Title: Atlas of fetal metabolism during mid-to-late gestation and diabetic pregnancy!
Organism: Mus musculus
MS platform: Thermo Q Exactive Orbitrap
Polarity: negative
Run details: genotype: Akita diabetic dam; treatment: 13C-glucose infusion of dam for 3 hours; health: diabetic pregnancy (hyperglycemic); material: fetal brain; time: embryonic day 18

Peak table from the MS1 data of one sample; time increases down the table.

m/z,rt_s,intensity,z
244.1182,122,2.8e4,-
187.0599,122,2.5e4,-
185.0441,122,2.2e4,-
220.0639,125,1.5e5,-
165.0545,125,9.3e4,-
310.1290,125,3.7e4,-
273.0911,125,3.6e4,-
201.1235,125,3.1e4,-
160.0424,125,2.5e4,-
243.0865,125,2.4e4,-
166.0595,125,2.1e4,-
172.9902,129,7.4e4,-
113.0229,129,5.1e4,-
164.0340,129,1.8e4,-
876.5197,129,1.7e4,-
151.0387,129,1.7e4,-
271.0753,129,1.3e4,-
179.0104,132,1.8e5,-
91.0206,132,1.0e5,-
242.0064,132,6.4e4,-
184.9668,132,5.6e4,-
191.1016,132,4.6e4,-
214.9871,132,1.3e4,-
178.0497,135,1.1e5,-
145.0492,135,8.4e4,-
126.0005,135,5.7e4,-
249.0874,135,1.9e4,-
206.1387,135,1.5e4,-
192.1019,135,1.3e4,-
186.1123,138,8.5e4,-
296.0815,138,8.2e4,1
182.9468,138,2.3e4,-
171.1126,138,1.8e4,-
234.0797,138,1.3e4,-
80.0103,138,1.2e4,-
182.9547,141,8.0e4,-
158.0809,141,7.6e4,-
166.0456,141,2.2e4,-
307.1657,141,1.2e4,-
226.9530,141,1.2e4,-
118.9028,141,1.1e4,-
182.9349,145,1.1e5,-
121.0133,145,6.8e4,-
121.0632,145,6.6e4,-
149.0263,145,4.9e4,-
166.1095,145,3.0e4,-
188.0339,145,2.6e4,-
277.0590,148,5.5e4,-
411.1875,148,4.2e4,-
727.3709,148,2.5e4,-
279.0560,148,1.8e4,-
285.0723,148,1.8e4,-
200.0379,148,1.6e4,-
252.0366,148,1.6e4,-
188.9852,151,1.5e5,-
304.0779,151,8.3e4,1
121.0141,151,5.7e4,-
121.0436,151,4.9e4,-
127.0499,151,3.2e4,-
121.0318,151,2.6e4,-
121.0102,151,1.6e4,-
479.2131,151,1.5e4,-
72.9683,151,1.3e4,-
121.0392,154,1.8e5,1
146.0268,154,1.2e5,-
182.9563,154,8.4e4,-
257.0772,154,3.9e4,-
182.9292,154,3.7e4,-
121.0245,154,3.6e4,-
182.9773,154,2.4e4,-
918.4795,154,1.4e4,-
178.0335,154,1.4e4,-
452.1697,154,1.1e4,-
182.9874,157,8.8e4,-
121.0418,157,4.6e4,-
105.9345,157,3.7e4,-
130.9298,157,3.5e4,-
139.0056,157,3.5e4,-
184.9519,157,2.4e4,-
114.9349,157,2.3e4,-
275.1030,157,1.8e4,-
268.0706,157,1.8e4,-
132.9280,157,1.7e4,-
263.0643,157,1.7e4,-
125.8988,157,1.6e4,-
209.0894,157,1.6e4,-
237.0906,161,1.2e5,1
188.9382,161,4.4e4,-
174.0219,161,2.8e4,-
156.9419,161,2.0e4,-
206.9488,161,1.7e4,-
140.9642,161,1.7e4,-
107.9327,161,1.5e4,-
116.9330,161,1.3e4,-
151.0499,164,1.4e5,1
250.0360,164,1.2e5,-
242.9821,164,1.0e5,-
122.9661,164,7.6e4,-
377.1412,164,4.8e4,-
210.0067,164,4.4e4,-
290.0286,164,3.5e4,-
231.1342,164,3.5e4,-
272.0181,164,2.8e4,-
177.0409,164,2.5e4,-
355.0970,164,2.4e4,-
138.9401,164,2.0e4,-
228.9309,164,1.8e4,-
416.9472,164,1.1e4,-
182.8975,167,1.1e5,-
120.9923,167,4.7e4,-
184.8931,167,3.6e4,-
100.0212,167,3.5e4,-
232.1182,167,3.3e4,-
140.9768,167,3.0e4,-
312.0104,167,2.6e4,-
215.0463,167,2.5e4,-
197.0218,167,2.4e4,-
132.8664,167,2.0e4,-
350.0031,167,1.2e4,-
127.0135,167,1.1e4,-
113.0342,170,1.4e5,-
206.0457,170,1.3e5,-
361.0451,170,3.0e4,-
199.0171,170,2.5e4,-
204.9122,170,2.3e4,-
147.0649,170,2.3e4,-
211.0365,170,2.0e4,-
191.0813,170,2.0e4,-
266.0100,170,1.8e4,-
276.0542,170,1.4e4,-
316.0439,170,1.3e4,-
177.0215,174,9.5e4,-
144.0111,174,4.1e4,-
343.0625,174,3.0e4,-
188.0014,174,2.3e4,-
168.9983,174,2.2e4,-
320.8946,174,1.9e4,-
746.5117,174,1.1e4,-
161.0077,177,2.5e4,-
182.9806,177,2.1e4,-
278.1138,177,2.1e4,-
258.1454,177,1.9e4,-
138.0546,177,1.6e4,-
145.0241,177,1.4e4,-
187.1076,180,4.6e4,-
263.0434,180,2.6e4,-
184.9533,180,2.2e4,-
152.0451,180,2.0e4,-
174.9534,180,1.9e4,-
284.0882,180,1.8e4,-
230.9853,180,1.5e4,-
210.0434,180,1.5e4,-
155.0700,180,1.5e4,-
255.0471,180,1.3e4,-
88.0471,180,1.2e4,-
217.1184,183,1.3e5,1
227.0663,183,9.0e4,1
192.0324,183,5.9e4,-
290.0624,183,4.2e4,-
281.0886,183,3.6e4,-
133.9903,183,3.1e4,-
208.9337,183,2.0e4,-
397.1718,183,1.9e4,-
137.0342,183,1.8e4,-
103.0135,183,1.1e4,-
217.0028,187,1.3e5,-
197.9622,187,3.7e4,-
255.0881,187,3.3e4,-
166.9561,187,2.4e4,-
199.9593,187,1.2e4,-
335.9875,187,1.1e4,-
158.0267,187,1.1e4,-
218.9999,190,4.3e4,-
149.0455,190,4.1e4,-
222.0762,190,2.9e4,-
158.0446,190,2.9e4,-
111.0072,190,2.4e4,-
310.1150,190,2.2e4,-
203.0010,190,1.9e4,-
103.0664,190,1.5e4,-
297.9164,190,1.4e4,-
325.1066,190,1.2e4,-
314.1351,194,1.5e4,-
704.3915,194,1.4e4,-
390.9682,194,1.2e4,-
223.0749,197,5.3e4,-
446.1768,197,4.6e4,-
215.1028,197,2.1e4,-
136.9900,197,1.7e4,-
381.1327,197,1.7e4,-
103.0274,197,1.6e4,-
334.0261,197,1.5e4,-
346.0486,197,1.4e4,-
259.9201,197,1.3e4,-
100.0390,197,1.2e4,-
252.0870,200,5.6e4,-
218.1358,200,5.4e4,-
151.0112,200,2.7e4,-
103.0110,200,1.8e4,-
126.0546,200,1.5e4,-
